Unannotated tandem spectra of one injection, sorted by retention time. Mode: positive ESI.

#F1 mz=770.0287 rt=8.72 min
99.086;361
103.043;175
108.091;183
115.079;344
117.096;999
157.109;258
157.126;227
175.137;928
186.128;342
233.178;488
291.221;170
331.210;170
389.253;410
419.228;179
447.294;409
477.266;319
505.337;233
535.310;230
593.351;354
651.391;352
709.433;374
767.484;361

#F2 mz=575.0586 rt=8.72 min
115.080;429
117.096;839
133.091;672
175.137;518
177.118;366
255.160;363
313.201;531
331.216;685
360.208;388
389.246;880
390.253;380
407.222;330
418.252;402
447.291;999
465.270;333
476.298;542
505.332;996
506.338;366
523.314;617
563.376;506
572.046;369
573.371;333

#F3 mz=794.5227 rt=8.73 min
99.086;24
103.044;28
117.095;100
157.107;35
157.126;40
175.137;88
186.126;46
215.149;22
233.178;31
331.210;24
389.253;38
405.212;26
447.295;35
505.341;27
563.375;29
579.335;25
621.426;24
637.380;33
695.416;40
753.461;37
791.506;24
794.521;999

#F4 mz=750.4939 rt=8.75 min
99.086;25
103.044;18
117.096;65
157.111;21
175.135;51
186.128;29
233.177;22
375.201;22
389.252;39
433.241;28
447.296;43
491.287;21
505.338;33
549.328;22
607.369;26
665.408;31
723.447;33
747.486;88
747.819;78
748.154;70
748.489;32
750.495;999

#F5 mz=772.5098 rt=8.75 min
99.085;22
103.043;28
115.081;22
117.095;69
157.109;36
157.125;36
175.137;53
186.127;27
233.179;35
331.212;22
361.184;26
389.254;38
419.225;32
447.293;54
477.266;35
505.333;34
563.375;27
593.347;29
651.393;34
709.437;32
767.485;27
772.508;999

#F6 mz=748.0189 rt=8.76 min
99.085;241
103.044;276
117.096;750
157.126;339
175.136;581
186.127;247
233.178;598
375.201;200
389.251;344
433.239;275
447.295;400
491.283;305
505.337;208
549.324;229
563.377;212
607.367;276
665.412;361
723.448;265
744.848;856
745.183;999
745.516;656
745.848;360

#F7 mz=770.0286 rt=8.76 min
99.086;430
103.043;305
108.092;347
115.080;368
117.095;999
133.091;213
157.108;432
175.138;876
186.127;479
205.110;234
233.178;388
371.242;213
389.250;401
419.227;321
447.295;440
477.264;269
593.352;248
651.392;434
709.441;490
766.518;778
767.022;412
767.491;355

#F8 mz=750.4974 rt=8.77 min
99.085;27
103.044;23
117.095;71
157.127;28
175.137;51
186.129;24
233.176;27
375.202;21
389.253;40
433.240;32
447.291;30
491.282;27
505.338;23
549.326;19
607.372;21
665.407;28
723.448;29
747.485;60
747.818;69
748.156;56
748.487;32
750.496;999

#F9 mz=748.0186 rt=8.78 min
99.085;204
103.044;163
115.081;139
117.096;662
157.126;228
175.136;375
186.129;184
233.178;158
313.201;163
375.198;149
389.253;216
447.297;151
505.340;156
607.367;191
665.411;193
723.456;197
744.514;156
744.849;694
745.182;999
745.515;877
745.849;323
746.182;130

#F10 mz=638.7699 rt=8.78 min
87.048;271
89.065;304
99.084;228
115.080;401
117.095;999
133.090;719
157.127;342
175.137;602
233.180;414
255.164;235
313.199;458
331.208;283
368.209;325
389.253;883
447.294;966
448.300;345
481.257;237
505.334;690
539.310;468
563.379;300
597.350;444
621.420;250

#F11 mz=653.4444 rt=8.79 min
87.050;234
89.064;243
99.084;373
115.081;297
117.096;999
133.091;283
157.124;393
175.136;598
177.116;216
233.178;278
331.211;258
389.253;600
447.296;421
503.315;227
505.334;455
506.321;229
525.290;366
563.371;293
564.354;323
621.425;258
641.374;371
650.095;237

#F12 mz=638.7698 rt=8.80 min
87.049;292
89.065;333
99.085;259
115.079;250
117.095;768
133.090;500
157.127;230
175.137;652
177.118;270
233.178;306
313.203;379
331.213;271
389.252;809
397.237;272
447.293;999
448.297;245
481.265;254
505.340;872
539.310;241
563.378;376
597.347;539
621.417;279

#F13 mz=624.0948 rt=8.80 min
87.050;201
115.079;190
117.096;917
133.090;392
144.081;194
157.126;179
175.136;564
177.117;251
233.179;222
313.199;206
371.237;178
389.253;513
433.272;244
447.296;473
491.316;194
505.340;514
553.322;192
563.378;317
611.361;268
620.746;183
621.418;323
622.031;999

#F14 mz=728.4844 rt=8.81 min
87.049;22
99.086;22
115.081;24
117.059;35
117.096;66
157.111;22
157.125;37
175.136;61
186.127;35
233.180;29
306.279;23
313.204;19
331.212;28
389.222;24
389.256;43
447.259;31
447.292;44
505.313;34
563.344;25
621.382;32
679.428;29
728.480;999

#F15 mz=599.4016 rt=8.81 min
87.051;86
103.044;104
115.079;115
117.096;164
133.092;91
157.125;83
175.135;188
233.178;102
313.200;108
331.208;119
363.167;129
389.254;191
421.207;91
425.247;89
447.295;327
505.335;172
563.376;131
595.332;88
596.056;797
596.395;999
596.726;475
597.066;270

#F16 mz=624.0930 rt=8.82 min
99.085;273
115.079;264
117.095;949
133.089;440
175.136;727
177.118;284
255.160;283
313.201;266
371.243;252
389.254;852
433.260;263
437.238;331
447.294;999
462.281;236
495.277;278
505.336;532
506.337;270
553.323;284
563.375;571
611.362;535
621.420;398
622.028;921

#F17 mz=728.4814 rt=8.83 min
99.086;23
117.059;22
117.095;48
157.107;21
157.127;26
175.138;30
186.128;25
233.177;33
313.201;17
331.211;18
389.217;31
389.252;49
447.257;33
447.295;32
505.304;29
505.330;29
563.340;22
563.374;21
621.384;31
679.422;31
699.484;28
728.482;999

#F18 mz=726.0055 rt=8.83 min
87.049;163
108.090;200
115.080;303
117.059;308
117.096;999
157.108;275
157.126;328
175.136;648
186.128;270
233.178;360
389.219;281
389.252;277
447.263;411
447.292;387
505.300;260
505.335;259
563.339;239
621.383;315
679.429;300
699.479;205
699.979;199
703.795;157

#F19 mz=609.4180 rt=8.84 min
89.065;387
99.086;372
115.081;356
117.096;976
133.090;595
144.083;305
175.137;503
177.115;410
233.178;427
255.160;302
313.200;427
331.213;633
371.236;324
389.252;782
393.211;447
447.293;999
451.254;498
505.333;945
563.374;550
567.336;422
606.059;293
606.400;298

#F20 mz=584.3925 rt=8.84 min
87.047;115
99.085;113
103.045;263
117.097;475
175.136;121
233.178;103
313.196;118
319.141;125
371.247;109
377.179;108
389.255;225
447.294;250
490.299;107
505.335;139
506.341;136
551.306;135
563.376;117
581.381;915
581.718;999
582.055;467
582.376;820
582.870;425

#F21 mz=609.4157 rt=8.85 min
89.065;326
115.080;352
117.096;999
133.090;332
157.126;237
175.137;488
233.176;463
313.199;410
331.212;302
371.235;267
389.253;684
393.209;546
440.266;285
447.296;823
448.300;219
451.254;243
469.293;239
498.314;264
505.334;639
563.379;514
564.379;227
567.332;357

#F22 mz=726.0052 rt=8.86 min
99.085;375
115.079;415
117.058;395
117.095;999
157.106;236
157.126;383
175.136;851
186.110;209
233.178;550
313.201;251
331.214;209
371.247;207
389.216;361
389.255;503
447.295;640
505.300;407
505.336;299
563.338;299
621.387;296
679.432;251
699.473;281
722.490;472

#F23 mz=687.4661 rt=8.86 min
89.064;675
99.085;610
115.080;570
117.095;999
133.090;782
157.125;639
166.095;302
175.136;680
177.115;538
233.179;420
319.174;306
389.245;300
463.284;322
523.308;365
565.358;466
579.372;299
623.396;350
629.421;326
629.753;420
630.083;337
653.400;327
684.433;341

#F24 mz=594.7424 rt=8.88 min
87.049;204
89.066;192
99.085;289
117.095;675
133.091;251
175.138;497
233.176;234
313.200;421
331.205;298
349.185;325
371.241;209
389.251;866
407.227;375
447.293;999
465.268;267
476.300;267
505.330;608
523.310;366
563.375;437
581.351;385
591.384;199
592.381;252

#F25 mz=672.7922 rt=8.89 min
87.050;57
89.064;61
115.079;37
117.095;133
133.091;141
157.126;39
175.137;95
177.116;73
233.176;45
349.183;46
389.252;44
391.235;47
447.291;36
463.287;39
551.340;32
579.365;33
614.741;32
637.410;42
669.447;135
669.952;110
670.456;999
670.958;636

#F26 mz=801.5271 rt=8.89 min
99.085;26
115.079;22
117.095;70
157.109;24
157.126;33
175.135;47
186.127;28
215.149;29
233.177;32
331.211;20
361.185;20
389.254;34
419.225;19
447.294;46
477.265;27
505.337;27
535.313;22
593.347;30
651.391;22
709.437;35
767.476;45
801.529;999

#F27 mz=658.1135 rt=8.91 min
87.048;274
89.065;368
99.085;469
115.079;330
117.095;999
133.089;753
157.124;282
175.136;679
177.116;309
233.179;321
319.175;202
389.252;349
447.294;399
477.299;242
503.312;211
505.335;344
563.379;222
621.418;202
623.395;200
654.745;363
655.094;203
655.429;355

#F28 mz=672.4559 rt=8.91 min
87.048;79
89.066;78
99.084;73
115.079;53
117.095;210
133.090;158
157.124;56
175.135;161
177.116;97
233.178;69
389.248;127
447.293;109
505.331;59
563.376;51
565.356;53
593.384;62
615.081;56
669.100;76
669.443;235
669.766;59
669.957;119
670.454;999

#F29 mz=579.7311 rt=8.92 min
99.085;240
117.095;999
133.092;309
157.124;283
175.136;603
313.201;576
331.209;394
363.199;447
371.238;329
389.250;910
421.239;324
425.260;235
447.291;915
454.286;283
479.288;434
493.315;230
505.329;348
512.334;271
537.320;307
563.380;483
576.377;401
577.042;230

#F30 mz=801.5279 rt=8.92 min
87.049;21
115.080;19
117.095;82
157.109;33
157.126;39
175.136;66
186.126;43
233.178;39
313.199;19
331.215;20
389.253;39
419.227;37
447.294;52
505.333;38
535.307;21
563.374;26
593.350;38
621.420;20
651.394;39
709.440;48
767.472;36
801.528;999

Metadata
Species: Mus musculus
Mass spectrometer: impact
Study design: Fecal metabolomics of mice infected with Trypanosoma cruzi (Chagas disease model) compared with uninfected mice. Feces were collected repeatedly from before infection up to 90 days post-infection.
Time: day 90 post-infection
Infection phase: post
Extract: 50% methanol
Method: LC-MS C18 positive ESI, maXis Impact
Treatment: uninfected control
Health: healthy
Material: feces
Latitude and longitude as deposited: 32.84 N, 117.26 W
Tags: Chagas, fecal, Trypanosoma cruzi
